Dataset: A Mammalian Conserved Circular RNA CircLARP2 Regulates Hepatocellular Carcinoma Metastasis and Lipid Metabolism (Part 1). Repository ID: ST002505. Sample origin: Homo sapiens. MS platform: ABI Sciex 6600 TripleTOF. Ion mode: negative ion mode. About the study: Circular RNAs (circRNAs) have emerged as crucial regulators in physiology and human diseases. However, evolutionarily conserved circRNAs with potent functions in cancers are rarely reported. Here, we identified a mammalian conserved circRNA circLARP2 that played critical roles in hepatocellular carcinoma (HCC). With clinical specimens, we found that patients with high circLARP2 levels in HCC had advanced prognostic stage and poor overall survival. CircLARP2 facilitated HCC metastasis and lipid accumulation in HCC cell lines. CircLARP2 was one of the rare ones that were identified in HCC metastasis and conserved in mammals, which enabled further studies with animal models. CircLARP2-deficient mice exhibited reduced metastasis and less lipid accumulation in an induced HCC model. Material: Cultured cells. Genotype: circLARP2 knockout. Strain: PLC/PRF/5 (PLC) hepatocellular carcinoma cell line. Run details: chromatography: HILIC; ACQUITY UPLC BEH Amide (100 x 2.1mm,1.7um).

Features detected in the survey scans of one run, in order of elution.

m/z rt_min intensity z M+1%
294.954 6.19 3.3e5 1 22
278.916 6.19 3.2e5 - -
217.112 6.19 1.9e5 - -
284.933 6.19 1.6e5 - -
268.955 6.19 1.2e5 - -
536.886 6.19 1.1e5 - -
385.192 6.19 9.8e4 - -
226.928 6.19 9.6e4 - -
598.857 6.19 9.5e4 - -
360.914 6.19 9.0e4 - -
440.890 6.21 7.0e5 - -
1326.758 6.21 5.4e5 1 77
520.912 6.21 3.5e5 - -
644.854 6.21 2.5e5 - -
462.881 6.21 2.2e5 - -
352.921 6.21 2.1e5 - -
588.900 6.21 2.1e5 - -
650.870 6.21 2.1e5 - -
434.873 6.21 2.0e5 - -
264.935 6.21 1.9e5 - -
262.938 6.21 1.6e5 - -
638.836 6.21 1.4e5 - -
239.904 6.21 1.4e5 - -
686.841 6.21 1.4e5 - -
224.939 6.21 1.4e5 - -
536.374 6.21 1.2e5 - -
303.914 6.21 1.2e5 - -
209.927 6.21 1.1e5 - -
624.871 6.21 1.1e5 - -
322.915 6.21 1.1e5 - -
468.899 6.21 1.1e5 - -
256.996 6.21 1.0e5 - -
388.876 6.21 9.7e4 - -
446.907 6.23 1.0e6 1 10
256.956 6.23 7.0e5 - -
514.895 6.23 6.8e5 - -
226.966 6.23 5.9e5 1 12
230.956 6.23 5.1e5 - -
336.329 6.23 4.1e5 1 20
325.185 6.23 4.0e5 1 21
311.170 6.23 3.9e5 1 23
582.882 6.23 3.8e5 1 14
293.177 6.23 3.4e5 1 17
249.979 6.23 2.9e5 - -
326.905 6.23 2.7e5 - -
414.891 6.23 2.7e5 - -
339.201 6.23 2.5e5 - -
254.918 6.23 2.5e5 - -
371.902 6.23 2.3e5 - -
332.923 6.23 2.3e5 - -
255.234 6.23 1.9e5 - -
400.910 6.23 1.9e5 - -
285.909 6.23 1.8e5 - -
618.854 6.23 1.7e5 - -
320.887 6.23 1.7e5 - -
377.274 6.23 1.7e5 - -
225.898 6.23 1.6e5 - -
439.890 6.23 1.6e5 - -
379.923 6.23 1.5e5 1 32
365.886 6.23 1.4e5 - -
346.903 6.23 1.4e5 - -
328.905 6.23 1.4e5 - -
1394.745 6.23 1.4e5 - -
210.950 6.23 1.3e5 - -
336.943 6.23 1.3e5 - -
456.864 6.23 1.3e5 - -
416.897 6.23 1.3e5 - -
620.860 6.23 1.3e5 - -
323.222 6.23 1.3e5 - -
297.154 6.23 1.3e5 - -
433.873 6.23 1.3e5 - -
718.859 6.23 1.2e5 - -
308.908 6.23 1.2e5 - -
552.872 6.23 1.1e5 - -
350.925 6.23 1.1e5 - -
492.900 6.23 1.1e5 - -
524.851 6.23 1.1e5 - -
207.931 6.23 1.0e5 - -
343.996 6.23 1.0e5 - -
430.930 6.23 9.8e4 - -
322.905 6.23 9.5e4 - -
372.305 6.25 9.7e5 1 26
203.060 6.25 7.4e5 - -
933.494 6.25 3.5e5 1 54
204.957 6.25 2.2e5 - -
399.324 6.25 2.0e5 1 25
258.917 6.25 1.7e5 - -
530.869 6.25 1.5e5 - -
305.918 6.25 1.5e5 - -
233.931 6.25 1.3e5 - -
398.913 6.25 1.2e5 - -
677.423 6.25 1.1e5 - -
501.861 6.25 1.1e5 - -
260.917 6.25 1.1e5 - -
289.939 6.25 1.1e5 - -
246.937 6.25 1.0e5 - -
604.875 6.25 9.6e4 - -
238.892 6.25 9.0e4 - -
404.930 6.25 8.9e4 - -
280.939 6.25 8.8e4 - -
265.149 6.26 9.0e5 1 15
362.942 6.26 2.6e5 - -
766.527 6.26 1.8e5 1 74
1001.480 6.26 1.6e5 1 52
311.203 6.26 1.4e5 - -
221.155 6.26 1.3e5 - -
562.390 6.26 1.1e5 - -
232.945 6.26 1.1e5 - -
351.014 6.26 1.1e5 - -
311.021 6.26 9.0e4 - -
419.241 6.28 9.9e5 1 26
549.199 6.28 7.6e5 1 26
487.228 6.28 6.0e5 - -
691.506 6.28 5.8e5 1 38
617.186 6.28 5.6e5 1 21
555.216 6.28 3.8e5 1 22
543.182 6.28 3.0e5 - -
685.174 6.28 2.8e5 - -
620.601 6.28 2.4e5 - -
445.240 6.28 2.4e5 - -
679.157 6.28 1.9e5 - -
623.203 6.28 1.8e5 - -
753.162 6.28 1.6e5 - -
465.234 6.28 1.3e5 - -
631.484 6.28 1.3e5 - -
747.145 6.28 1.3e5 - -
765.473 6.28 1.2e5 - -
691.191 6.28 1.1e5 - -
354.959 6.28 9.3e4 - -
589.520 6.30 1.1e6 1 41
481.211 6.30 7.9e5 1 27
341.224 6.30 4.1e5 1 23
725.495 6.30 4.0e5 1 41
474.364 6.30 3.8e5 1 35
474.194 6.30 3.8e5 1 25
329.271 6.30 3.5e5 - -
787.466 6.30 3.2e5 1 54
855.453 6.30 2.6e5 1 41
397.246 6.30 2.5e5 1 39
793.484 6.30 2.4e5 - -
611.170 6.30 1.9e5 - -
401.079 6.30 1.7e5 - -
759.493 6.30 1.3e5 - -
409.212 6.30 9.7e4 - -
495.223 6.30 8.9e4 - -
657.508 6.32 5.6e5 1 37
719.478 6.32 4.5e5 1 35
651.490 6.32 3.9e5 1 41
895.774 6.32 2.8e5 1 67
403.195 6.32 1.8e5 - -
1093.719 6.32 1.6e5 - -
469.224 6.32 1.2e5 - -
861.471 6.32 1.2e5 - -
393.242 6.32 1.1e5 - -
383.191 6.34 2.6e5 1 38
963.762 6.34 1.9e5 1 68
712.460 6.34 1.7e5 1 40
957.745 6.34 1.7e5 1 63
889.758 6.34 1.6e5 1 66
1025.732 6.34 1.4e5 1 96
849.436 6.34 1.3e5 - -
781.449 6.34 1.2e5 - -
1031.750 6.34 1.1e5 1 46
231.932 6.35 3.7e5 - -
368.243 6.35 1.6e5 - -
1123.678 6.35 1.2e5 1 72
806.558 6.43 9.5e4 1 40
1352.774 6.44 3.8e5 1 88
1420.762 6.46 9.7e4 1 60
309.281 6.48 2.1e5 1 29
439.239 6.48 1.3e5 1 23
791.490 6.50 4.1e5 1 56
694.469 6.50 2.0e5 1 43
278.916 6.53 1.4e5 - -
717.522 6.55 7.6e5 1 45
420.908 6.55 1.9e5 - -
785.509 6.55 1.5e5 1 51
556.884 6.55 1.4e5 - -
657.500 6.57 1.8e5 - -
576.866 6.57 1.7e5 - -
644.853 6.57 1.4e5 - -
650.871 6.59 1.2e5 - -
442.896 6.59 1.0e5 - -
570.848 6.59 1.0e5 - -
961.609 6.60 6.1e5 1 62
951.580 6.60 5.4e5 1 64
978.600 6.60 1.1e5 1 69
582.883 6.62 2.1e5 - -
1149.695 6.62 1.0e5 1 50
624.871 6.62 9.2e4 - -
416.897 6.62 8.8e4 - -
505.335 6.66 2.8e5 1 41
504.867 6.66 1.2e5 - -
903.467 6.67 3.3e5 2 91
459.329 6.67 1.7e5 1 37
352.921 6.67 1.4e5 - -
720.486 6.76 2.1e5 1 36
717.475 6.76 9.1e4 - -
436.879 6.78 1.5e5 - -
482.879 6.78 1.4e5 - -
550.867 6.80 1.2e5 - -
610.448 6.80 1.2e5 1 45
817.506 6.87 2.6e5 1 60
829.492 6.87 1.1e5 1 41
588.367 6.92 1.3e5 1 28
520.379 6.94 5.4e5 1 31
1340.775 6.96 3.5e5 1 75
564.346 6.96 1.8e5 1 39
488.896 6.96 1.7e5 - -
805.491 6.98 2.5e5 1 48
459.329 7.05 1.8e5 1 42
855.507 7.07 3.2e5 1 51
705.522 7.08 8.3e5 1 40
645.501 7.08 2.1e5 1 41
773.510 7.08 1.9e5 1 40
1372.801 7.08 1.3e5 1 78
1137.694 7.08 9.6e4 1 55
841.497 7.08 9.6e4 1 49
396.350 7.10 3.3e5 1 31
422.366 7.12 6.0e5 1 29
490.354 7.12 1.6e5 1 41
464.338 7.12 1.1e5 - -
888.562 7.14 2.0e5 1 53
867.522 7.14 1.7e5 1 51
820.575 7.15 1.0e6 1 52
818.559 7.15 1.1e5 1 52
805.506 7.17 1.1e5 - -
333.940 7.17 9.1e4 - -
1285.733 7.21 8.9e4 1 60
763.564 7.23 7.6e5 1 44
703.543 7.23 1.3e5 1 54
831.552 7.24 1.5e5 1 46
621.440 7.24 1.2e5 1 46
1243.722 7.26 1.6e5 1 83
780.519 7.26 1.5e5 1 46
708.486 7.26 1.1e5 1 40
1311.710 7.28 9.7e4 1 49
327.923 7.28 9.5e4 - -
572.855 7.30 9.6e4 - -
796.517 7.33 5.9e5 1 41
731.538 7.33 3.3e5 1 40
717.474 7.33 2.2e5 1 39
864.506 7.33 1.1e5 1 54
1506.761 7.35 1.1e5 1 79
855.507 7.37 6.6e5 1 59
1438.773 7.37 2.7e5 1 88
923.496 7.37 1.1e5 1 58
799.526 7.37 9.5e4 - -
671.516 7.38 1.2e5 1 25
675.511 7.38 9.2e4 - -
735.533 7.40 4.5e5 1 46
803.521 7.40 1.2e5 1 67
690.454 7.44 2.3e5 1 53
1442.806 7.44 1.7e5 1 62
769.506 7.46 1.6e5 - -
1269.738 7.47 3.7e5 1 62
1167.706 7.47 2.9e5 1 79
1337.726 7.47 1.5e5 1 72
1159.645 7.47 1.0e5 1 72
1516.842 7.49 3.0e5 1 80
824.538 7.49 1.3e5 1 31
1223.732 7.49 1.1e5 1 75
949.513 7.51 3.0e5 1 54
1081.668 7.51 1.9e5 1 80
1017.502 7.51 1.5e5 1 53
890.520 7.51 1.1e5 1 46
706.505 7.53 1.7e5 1 38
832.511 7.53 8.9e4 - -
1035.662 7.55 1.5e5 1 64
843.510 7.56 9.6e4 - -
734.501 7.58 1.6e5 - -
720.447 7.58 1.0e5 - -
780.485 7.58 1.0e5 - -
652.459 7.60 7.5e5 1 39
1370.784 7.60 4.8e5 1 73
678.474 7.60 3.2e5 1 39
743.490 7.60 2.8e5 1 62
994.637 7.60 1.8e5 - -
592.437 7.60 1.4e5 - -
894.584 7.60 1.2e5 - -
1490.765 7.62 8.7e5 1 110
829.536 7.62 3.5e5 1 45
1552.736 7.62 2.4e5 1 82
1558.753 7.62 2.4e5 1 84
897.524 7.62 2.0e5 - -
1397.276 7.62 1.9e5 - -
1397.778 7.62 1.3e5 - -
1431.262 7.62 9.8e4 - -
301.933 7.62 9.6e4 - -
1355.290 7.64 1.0e6 1 48
1040.641 7.64 7.0e5 1 54
1388.783 7.64 5.1e5 2 138
1423.279 7.64 4.9e5 1 53
701.527 7.64 4.0e5 1 46
1457.272 7.64 3.7e5 1 41
1484.746 7.64 3.2e5 1 56
1384.770 7.64 2.6e5 - -
1412.746 7.64 2.1e5 1 92
756.521 7.64 2.0e5 - -
1488.759 7.64 2.0e5 - -
770.504 7.64 1.7e5 - -
862.497 7.64 1.7e5 - -
832.861 7.64 1.6e5 2 90
861.494 7.64 1.6e5 - -
1108.631 7.64 1.5e5 - -
1420.269 7.64 1.5e5 - -
1506.741 7.64 1.3e5 1 138
900.851 7.64 1.3e5 - -
1621.722 7.64 1.0e5 - -
1438.755 7.65 2.2e5 1 119
1457.772 7.65 1.7e5 2 91
708.464 7.65 1.2e5 - -
1491.262 7.65 1.1e5 - -
1407.701 7.65 9.5e4 - -
877.480 7.67 1.1e5 - -
862.545 7.67 9.9e4 - -
888.512 7.69 4.6e5 - -
794.558 7.69 3.4e5 1 53
806.501 7.69 9.6e4 - -
869.522 7.71 6.8e5 1 45
955.496 7.71 3.7e5 1 46
922.563 7.71 2.8e5 1 56
1023.484 7.71 1.8e5 1 65
787.479 7.71 1.0e5 - -
1516.842 7.73 3.2e5 1 92
720.493 7.73 2.9e5 1 34
1107.685 7.73 2.7e5 1 59
1235.690 7.73 1.7e5 1 85
1061.678 7.73 1.7e5 1 71
1017.466 7.73 1.1e5 - -
937.509 7.73 9.4e4 - -
1143.651 7.75 1.0e6 1 65
1167.705 7.75 7.4e5 1 70
887.509 7.75 7.4e5 - -
1219.697 7.75 6.6e5 1 62
1287.684 7.75 2.6e5 1 84
256.956 7.76 4.2e5 - -
446.378 7.76 3.9e5 1 29
760.517 7.76 2.2e5 - -
821.528 7.78 1.0e6 - -
874.594 7.78 1.5e5 - -
377.274 7.78 1.5e5 - -
845.483 7.80 3.0e5 1 48
920.599 7.80 3.0e5 1 52
803.498 7.80 2.5e5 - -
666.453 7.80 2.5e5 - -
1494.059 7.80 1.9e5 1 138
236.106 7.80 1.3e5 - -
917.483 7.82 7.9e5 1 53
777.496 7.82 5.0e5 1 42
985.472 7.82 4.6e5 1 50
736.528 7.82 4.2e5 - -
771.505 7.82 2.4e5 - -
660.466 7.82 2.2e5 - -
804.511 7.82 1.9e5 - -
1592.022 7.82 1.7e5 - -
913.472 7.82 1.4e5 - -
865.464 7.82 1.3e5 - -
849.495 7.83 1.1e6 1 44
709.509 7.83 8.7e5 1 35
923.501 7.83 8.6e5 1 47
1462.063 7.83 7.9e5 1 103
734.478 7.83 7.3e5 1 50
1066.656 7.83 5.5e5 1 68
1380.805 7.83 5.0e5 1 47
1530.050 7.83 4.2e5 1 98
991.488 7.83 2.9e5 - -
719.177 7.83 2.5e5 - -
871.486 7.83 2.3e5 1 53
1053.459 7.83 2.2e5 1 82
1059.475 7.83 1.5e5 - -
564.406 7.83 1.5e5 - -
833.517 7.85 3.3e5 - -
1497.067 7.85 2.4e5 - -
939.473 7.85 2.2e5 - -
719.881 7.85 1.9e5 - -
890.520 7.87 5.3e5 1 56
762.512 7.87 4.9e5 1 55
766.527 7.87 3.9e5 1 32
820.574 7.87 3.7e5 - -
831.507 7.89 6.4e5 1 64
778.516 7.89 2.5e5 - -
958.507 7.89 2.2e5 - -
410.365 7.89 1.7e5 - -
774.523 7.89 1.5e5 - -
1397.037 7.90 3.6e5 1 81
1465.027 7.90 2.5e5 1 81
832.580 7.92 6.5e5 1 48
946.576 7.92 3.1e5 - -
233.155 7.92 1.2e5 - -
852.458 7.94 6.1e5 1 31
926.463 7.94 5.2e5 1 50
1400.000 7.94 4.4e5 1 96
813.495 7.94 3.2e5 - -
988.433 7.94 3.0e5 - -
1468.992 7.94 2.6e5 - -
994.451 7.94 2.4e5 - -
1056.421 7.94 1.7e5 - -
875.462 7.94 1.4e5 - -
1177.725 7.94 1.3e5 - -
